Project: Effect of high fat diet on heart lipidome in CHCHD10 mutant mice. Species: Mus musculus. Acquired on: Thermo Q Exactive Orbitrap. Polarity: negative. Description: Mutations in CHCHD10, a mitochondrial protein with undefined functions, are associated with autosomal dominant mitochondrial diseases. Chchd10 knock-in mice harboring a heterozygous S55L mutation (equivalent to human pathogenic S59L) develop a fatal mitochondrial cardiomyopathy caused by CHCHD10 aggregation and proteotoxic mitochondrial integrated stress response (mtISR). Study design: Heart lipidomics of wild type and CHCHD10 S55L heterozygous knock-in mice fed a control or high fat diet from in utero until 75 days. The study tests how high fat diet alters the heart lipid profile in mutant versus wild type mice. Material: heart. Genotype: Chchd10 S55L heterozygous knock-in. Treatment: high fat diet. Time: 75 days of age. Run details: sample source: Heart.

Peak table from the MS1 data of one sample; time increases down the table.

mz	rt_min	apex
968.5131	16.34	6.4e4
547.5064	16.34	6.4e4
845.5535	16.34	5.9e4
564.4962	16.34	5.5e4
271.0539	16.34	5.3e4
791.5919	16.34	4.4e4
832.5428	16.36	4.0e5
831.5276	16.36	2.9e5
1518.1196	16.36	2.5e5
900.5292	16.36	1.8e5
895.4941	16.36	1.8e5
1535.1066	16.36	7.7e4
961.4842	16.36	6.1e4
1019.5148	16.36	5.5e4
651.9491	16.36	5.2e4
963.4856	16.36	5.1e4
1579.1431	16.36	4.8e4
481.3315	16.36	4.7e4
785.5148	16.36	4.6e4
805.5243	16.38	2.6e5
893.4944	16.38	2.4e5
1467.1210	16.38	1.7e5
747.6550	16.38	1.3e5
1587.1115	16.38	1.1e5
560.4753	16.38	7.2e4
690.0038	16.38	7.0e4
1586.1075	16.38	6.7e4
720.4967	16.40	1.7e5
1266.9828	16.40	1.1e5
888.6453	16.40	1.1e5
602.8911	16.40	6.7e4
877.5244	16.42	3.4e5
810.5259	16.42	2.5e5
809.5181	16.42	2.2e5
992.4859	16.42	1.1e5
312.1713	16.42	8.0e4
747.0256	16.42	7.5e4
902.5914	16.44	4.2e5
1559.0753	16.44	4.1e5
892.4876	16.44	2.5e5
634.8806	16.44	1.1e5
940.4723	16.44	9.8e4
902.5164	16.46	4.2e5
872.4860	16.46	2.9e5
860.5438	16.46	2.6e5
932.5011	16.46	2.1e5
975.4551	16.46	1.4e5
1576.0667	16.46	1.2e5
326.1868	16.46	5.8e4
979.4519	16.47	2.8e5
934.4555	16.47	2.0e5
759.5174	16.47	1.7e5
208.8855	16.47	1.5e5
1486.2075	16.47	1.4e5
941.4865	16.47	1.2e5
208.6346	16.49	3.9e5
799.6280	16.49	3.2e5
833.8916	16.49	1.6e5
208.7599	16.49	1.3e5
208.5115	16.49	5.9e4
1566.0669	16.51	1.2e5
850.6211	16.53	4.1e5
1529.1242	16.53	3.5e5
722.6142	16.55	3.5e5
962.5325	16.55	2.2e5
772.6085	16.55	1.9e5
207.6350	16.55	1.4e5
724.5005	16.57	3.0e5
956.5179	16.57	2.9e5
878.5311	16.57	2.2e5
880.5966	16.57	1.8e5
1366.9740	16.57	1.7e5
206.8937	16.57	1.6e5
760.5218	16.57	7.5e4
671.4647	16.59	3.7e5
1564.1985	16.59	3.7e5
694.9940	16.59	1.9e5
206.6427	16.61	3.3e5
910.5192	16.61	3.3e5
869.5676	16.63	2.7e5
213.8256	16.63	2.2e5
723.6179	16.63	1.8e5
793.5547	16.67	1.3e5
231.9311	16.69	3.4e5
822.5359	16.69	9.9e4
985.4741	16.70	3.8e5
221.6408	16.70	3.8e5
221.2670	16.70	2.0e5
884.8560	16.72	4.0e5
969.5092	16.72	3.2e5
933.5496	16.72	2.3e5
221.5153	16.72	2.0e5
870.5715	16.72	1.3e5
821.5354	16.74	3.8e5
842.5462	16.74	2.8e5
749.5137	16.76	2.4e5
986.4762	16.76	1.8e5
205.1477	16.78	1.4e5
970.5178	16.80	2.3e5
892.4642	16.80	1.8e5
634.8821	16.80	1.0e5
559.4730	16.82	2.2e5
221.1541	16.82	5.8e4
325.1839	16.84	3.8e5
1596.0985	16.84	2.9e5
691.0008	16.84	2.7e5
851.5200	16.86	2.1e5
847.4841	16.86	1.4e5
208.7342	16.86	1.2e5
758.5123	16.88	2.5e5
1299.7781	16.88	2.3e5
1466.9705	16.88	2.0e5
902.5529	16.90	4.2e5
918.4819	16.90	2.5e5
694.9935	16.91	2.0e5
908.5631	16.91	1.8e5
774.5437	16.93	2.1e5
659.5132	16.93	2.0e5
760.5139	16.95	4.0e5
932.5184	16.95	2.9e5
200.8933	16.95	1.9e5
880.5979	16.97	2.3e5
801.9604	16.97	2.1e5
903.5577	16.97	1.9e5
1577.1094	16.97	1.0e5
559.4721	16.97	7.1e4
200.7678	16.99	1.1e5
854.5309	17.01	1.7e5
1559.0498	17.05	2.4e5
203.8556	17.05	9.1e4
215.3901	17.05	6.1e4
829.4977	17.07	2.1e5
700.5005	17.07	1.3e5
753.5417	17.07	8.6e4
1496.0404	17.09	3.9e5
207.1465	17.09	1.9e5
880.5470	17.09	1.5e5
215.0096	17.11	2.3e5
827.9521	17.11	6.0e4
207.3975	17.11	5.7e4
202.6351	17.11	3.5e4
832.5886	17.13	4.1e5
1565.9608	17.13	3.1e5
830.4984	17.13	1.3e5
235.9256	17.13	4.7e4
958.5319	17.14	2.1e5
904.6083	17.14	1.3e5
976.5062	17.14	9.9e4
964.5503	17.16	2.3e5
873.5519	17.18	1.5e5
297.1527	17.18	1.4e5
913.5494	17.20	2.1e5
954.5419	17.20	1.9e5
873.5011	17.20	9.0e4
885.4603	17.20	8.2e4
942.5537	17.20	6.6e4
858.5240	17.22	2.4e5
841.5773	17.22	1.3e5
766.5713	17.22	1.1e5
1591.0721	17.22	1.1e5
602.8910	17.22	9.1e4
1521.0711	17.22	6.6e4
340.2027	17.22	6.5e4
817.5715	17.24	1.7e5
895.5729	17.24	1.3e5
1487.0299	17.24	1.2e5
796.4673	17.24	9.7e4
689.5584	17.24	9.0e4
761.5168	17.24	8.2e4
690.0047	17.24	7.1e4
695.9951	17.24	6.8e4
741.5498	17.24	6.8e4
904.5688	17.26	4.2e5
823.4860	17.26	3.2e5
688.4926	17.26	3.1e5
874.4820	17.26	2.6e5
1497.0718	17.26	2.1e5
772.5286	17.26	1.7e5
894.5457	17.26	1.6e5
708.4978	17.26	1.5e5
634.8813	17.26	1.2e5
233.1543	17.26	1.1e5
836.4946	17.26	1.0e5
1550.0332	17.26	8.4e4
946.5800	17.26	7.7e4
900.5681	17.26	7.3e4
737.9806	17.26	6.6e4
1522.0826	17.28	4.0e5
801.5032	17.28	2.7e5
1528.0376	17.28	2.2e5
868.4658	17.28	1.9e5
1500.0035	17.28	1.7e5
249.9778	17.28	1.3e5
1576.0519	17.28	9.5e4
823.5494	17.28	9.1e4
1443.0862	17.28	8.8e4
905.6101	17.28	3.9e4
843.5505	17.30	2.0e5
696.4972	17.30	1.5e5
761.5532	17.30	1.5e5
1525.0951	17.30	8.0e4
822.4759	17.32	1.7e5
869.5665	17.34	3.8e5
1547.0901	17.34	2.9e5
1526.0268	17.34	2.6e5
734.5360	17.34	1.3e5
1513.0444	17.34	1.2e5
966.5139	17.34	9.5e4
1523.0874	17.36	3.8e5
744.5635	17.36	3.5e5
1556.1028	17.36	3.5e5
848.4844	17.36	2.9e5
842.5473	17.36	1.7e5
1492.1143	17.36	1.2e5
951.4563	17.36	1.2e5
849.4987	17.37	3.5e5
1552.0425	17.37	3.4e5
578.5127	17.37	3.0e5
894.4814	17.37	2.7e5
1539.0610	17.37	2.0e5
793.5541	17.37	1.5e5
901.5018	17.37	1.3e5
844.5516	17.37	1.2e5
951.6073	17.37	1.1e5
561.5225	17.39	4.1e5
776.5208	17.39	2.2e5
958.5185	17.39	2.1e5
862.5012	17.39	1.8e5
773.5868	17.39	1.0e5
748.5712	17.39	9.4e4
299.2589	17.39	3.5e4
827.5193	17.41	4.1e5
1366.9761	17.41	2.1e5
787.5718	17.41	2.0e5
742.5393	17.41	1.4e5
861.5869	17.41	5.8e4
814.5949	17.43	3.2e5
900.4981	17.43	2.6e5
793.6079	17.43	2.3e5
737.5823	17.43	2.1e5
1266.9833	17.43	1.3e5
734.5118	17.43	1.2e5
725.5133	17.43	1.2e5
1481.1001	17.43	1.1e5
1581.1780	17.45	1.2e5
933.5777	17.45	4.0e4
799.5509	17.47	2.5e5
750.5435	17.47	1.8e5
1564.1759	17.47	1.6e5
800.5437	17.47	1.5e5
768.5568	17.47	1.3e5
554.4785	17.47	1.3e5
221.8938	17.47	1.2e5
205.6535	17.47	9.5e4
789.5729	17.47	7.0e4
235.9256	17.47	5.2e4
222.1447	17.47	4.4e4
535.4731	17.47	4.0e4
954.0084	17.49	1.2e5
952.4599	17.49	8.3e4
632.8862	17.49	7.9e4
1023.5393	17.51	1.5e5
794.5685	17.51	9.5e4
923.5823	17.51	7.9e4
945.5092	17.53	4.0e5
972.5403	17.53	1.4e5
895.5425	17.53	8.2e4
778.5698	17.53	7.8e4
1275.7497	17.55	2.7e5
842.5231	17.55	1.3e5
857.5114	17.55	1.2e5
857.5645	17.55	1.1e5
1566.9646	17.55	6.5e4
904.5685	17.57	3.1e5
799.4875	17.57	2.0e5
777.5550	17.57	1.4e5
908.5637	17.57	1.3e5
326.1870	17.57	1.1e5
1233.7820	17.57	8.5e4
231.9314	17.59	3.5e5
1430.0217	17.59	2.0e5
1480.0416	17.59	2.0e5
777.5001	17.59	1.6e5
1499.1041	17.59	1.4e5
850.4834	17.59	1.1e5
690.0045	17.59	1.0e5
473.2822	17.61	1.4e5
801.5655	17.61	1.4e5
312.1712	17.61	1.0e5
379.2681	17.61	9.6e4
265.1474	17.61	7.9e4
1259.7981	17.62	3.8e5
882.4872	17.62	3.4e5
1531.0930	17.62	2.8e5
1484.0080	17.62	2.1e5
1505.0756	17.62	1.6e5
236.1049	17.62	1.6e5
788.6002	17.62	1.4e5
804.4716	17.62	1.4e5
933.5988	17.64	3.1e5
1538.0920	17.64	2.7e5
221.1541	17.64	1.3e5
938.5416	17.64	1.3e5
830.4763	17.66	3.9e5
745.9713	17.66	2.7e5
859.5278	17.66	2.1e5
747.0378	17.66	1.8e5
894.4437	17.66	1.8e5
817.5112	17.66	1.4e5
250.1444	17.66	5.2e4
1512.0396	17.68	3.6e5
787.5959	17.68	3.0e5
1465.0370	17.68	2.4e5
633.8840	17.68	1.6e5
1504.0692	17.68	1.4e5
570.4657	17.68	8.8e4
232.3698	17.68	4.8e4
232.3649	17.68	4.8e4
747.4603	17.70	4.1e5
933.4470	17.70	3.9e5
844.4887	17.70	2.8e5
747.0554	17.70	2.7e5
634.8817	17.70	2.6e5
846.4373	17.70	2.4e5
745.9888	17.70	2.4e5
877.4746	17.70	2.3e5
1456.0370	17.70	2.2e5
1510.0221	17.70	2.2e5
860.4983	17.70	1.4e5
242.1758	17.70	4.1e4
339.1995	17.72	3.7e5
1482.0522	17.72	2.5e5
746.9752	17.72	1.0e5
892.4416	17.72	7.2e4
1250.7802	17.72	6.2e4
1560.0645	17.74	2.2e5
872.5752	17.74	2.0e5
1536.0413	17.74	1.7e5
297.1524	17.74	1.6e5
803.5195	17.76	1.9e5
1542.0275	17.78	2.8e5
794.5339	17.78	2.4e5
856.4920	17.78	2.2e5
602.8910	17.78	1.2e5
870.5037	17.78	1.2e5
340.2025	17.78	4.9e4
858.5257	17.80	2.8e5
959.4597	17.80	1.4e5
872.4530	17.80	1.4e5
235.9256	17.80	5.1e4
857.5051	17.82	3.0e5
772.5874	17.82	2.6e5
908.5039	17.82	2.3e5
902.4847	17.82	2.0e5
959.6155	17.82	1.8e5
1568.0438	17.82	1.3e5
1567.1250	17.82	1.3e5
825.5000	17.82	1.1e5
294.1786	17.82	1.1e5
379.2682	17.82	9.4e4
327.2324	17.82	8.2e4
1540.1096	17.84	2.3e5
1556.1004	17.84	2.0e5
1366.9759	17.84	1.9e5
845.5669	17.84	1.1e5
824.5449	17.84	9.9e4
851.5646	17.84	9.0e4
821.5536	17.84	5.3e4
219.0142	17.85	1.8e5
884.5632	17.85	1.5e5
875.5646	17.85	1.4e5
562.4911	17.85	7.2e4
848.5820	17.87	2.5e5
1575.1184	17.87	2.3e5
844.5626	17.87	1.2e5
801.5601	17.87	9.6e4
904.6072	17.89	4.2e5
864.6123	17.89	3.2e5
993.5704	17.89	1.1e5
219.7758	17.89	9.7e4
1015.5710	17.91	1.9e5
1083.5714	17.91	1.3e5
922.5793	17.93	3.7e5
930.5597	17.93	2.5e5
794.5699	17.93	1.8e5
1026.5244	17.93	1.5e5
219.5276	17.93	1.3e5
832.5130	17.95	3.2e5
219.9013	17.95	2.6e5
879.4804	17.95	2.5e5
879.7098	17.95	2.4e5
647.4658	17.95	2.3e5
879.2807	17.95	2.2e5
865.6176	17.95	1.9e5
955.5520	17.95	1.7e5
825.5654	17.95	1.4e5
1019.6706	17.95	1.4e5
1065.5260	17.95	5.9e4
220.1523	17.95	3.5e4
1008.5501	17.97	3.5e5
